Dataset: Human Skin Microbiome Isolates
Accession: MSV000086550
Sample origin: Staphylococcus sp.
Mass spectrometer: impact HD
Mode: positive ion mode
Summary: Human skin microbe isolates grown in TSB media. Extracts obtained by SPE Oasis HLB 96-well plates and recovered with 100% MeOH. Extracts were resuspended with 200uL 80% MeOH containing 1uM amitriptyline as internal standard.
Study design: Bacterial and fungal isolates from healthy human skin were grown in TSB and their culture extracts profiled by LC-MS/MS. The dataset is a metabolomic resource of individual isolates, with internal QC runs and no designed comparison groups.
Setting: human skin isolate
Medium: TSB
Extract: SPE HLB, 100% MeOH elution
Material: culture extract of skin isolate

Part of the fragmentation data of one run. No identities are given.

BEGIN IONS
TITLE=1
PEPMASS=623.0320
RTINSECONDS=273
269.9227 4
289.9299 7
291.9241 5
329.9473 5
331.9425 13
333.9388 5
351.9506 9
353.9496 4
393.9640 24
411.9754 4
413.9705 17
415.9659 14
455.9809 20
457.9784 7
475.9887 22
477.9847 38
540.0036 100
541.0060 12
558.0143 29
623.0313 93
END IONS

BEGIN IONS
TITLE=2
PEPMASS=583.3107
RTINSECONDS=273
116.0395 11
183.1266 6
211.1239 4
437.1877 100
438.1924 24
487.2144 6
515.2104 5
END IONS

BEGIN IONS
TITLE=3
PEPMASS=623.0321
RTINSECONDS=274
125.9621 4
269.9218 4
289.9296 6
291.9242 4
331.9433 12
351.9505 8
353.9466 5
393.9627 23
413.9701 15
415.9663 15
455.9821 17
457.9784 7
475.9891 22
477.9854 37
540.0033 100
541.0084 9
558.0149 31
559.0185 4
623.0319 88
END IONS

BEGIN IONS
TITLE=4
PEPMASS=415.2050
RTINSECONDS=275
91.0190 5
107.0543 10
119.0551 100
120.0587 13
135.0527 17
END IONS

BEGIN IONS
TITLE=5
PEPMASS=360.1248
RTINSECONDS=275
130.0408 5
140.0232 5
167.0364 72
168.0389 13
169.0508 8
185.0488 100
186.0531 14
195.0357 10
213.0462 34
214.0494 6
223.0567 7
285.1227 9
296.1035 10
303.1335 10
314.1158 49
315.1199 10
360.1222 7
END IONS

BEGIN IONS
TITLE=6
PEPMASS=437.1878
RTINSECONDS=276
105.0368 1
130.9730 1
148.9880 1
183.1267 1
211.1249 1
303.1082 3
375.1942 1
397.1726 12
398.1766 3
399.1736 1
415.1830 3
416.1866 1
435.2642 1
437.1874 100
END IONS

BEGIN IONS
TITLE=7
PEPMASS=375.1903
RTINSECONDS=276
154.9898 5
179.0311 11
195.0603 5
211.0591 23
212.0618 5
302.1206 6
319.1241 13
343.1620 68
344.1643 18
358.1862 100
359.1891 26
360.1881 7
375.1896 100
END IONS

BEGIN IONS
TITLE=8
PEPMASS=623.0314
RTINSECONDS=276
269.9214 4
287.9336 4
289.9293 7
290.9143 5
331.9424 11
333.9383 4
351.9504 8
353.9453 5
393.9637 22
395.9592 4
413.9707 16
415.9651 14
455.9822 21
457.9795 6
475.9886 22
477.9848 37
540.0030 99
541.0070 10
558.0148 35
623.0319 100
END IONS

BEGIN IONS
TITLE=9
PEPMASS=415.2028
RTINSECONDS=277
107.0547 12
110.0390 5
119.0552 100
120.0578 14
130.9711 6
135.0528 7
207.0529 5
303.1339 5
END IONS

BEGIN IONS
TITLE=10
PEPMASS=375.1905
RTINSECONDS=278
130.9730 4
154.9897 4
179.0298 8
195.0620 4
211.0584 20
302.1195 7
319.1251 11
343.1627 63
344.1657 14
358.1865 91
359.1900 27
360.1875 5
375.1899 100
END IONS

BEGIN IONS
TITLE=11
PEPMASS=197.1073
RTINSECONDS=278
70.0270 47
72.0423 19
95.0143 11
98.0265 63
100.0426 10
109.0579 7
111.9945 8
120.9992 9
124.0823 40
137.0453 9
141.1101 15
148.9886 4
152.0827 8
153.0393 12
154.0472 100
155.0511 10
169.1100 32
197.1078 54
END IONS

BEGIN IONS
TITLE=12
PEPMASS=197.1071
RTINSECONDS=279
70.0265 39
72.0417 12
92.9859 8
95.0136 5
98.0261 48
98.9393 6
99.0579 4
100.0425 10
116.9552 4
120.9982 10
124.0818 35
125.0851 5
126.0476 6
130.9701 4
141.1119 16
153.0393 28
154.0470 100
155.0538 6
169.1095 34
181.0530 5
195.0897 5
197.1068 41
END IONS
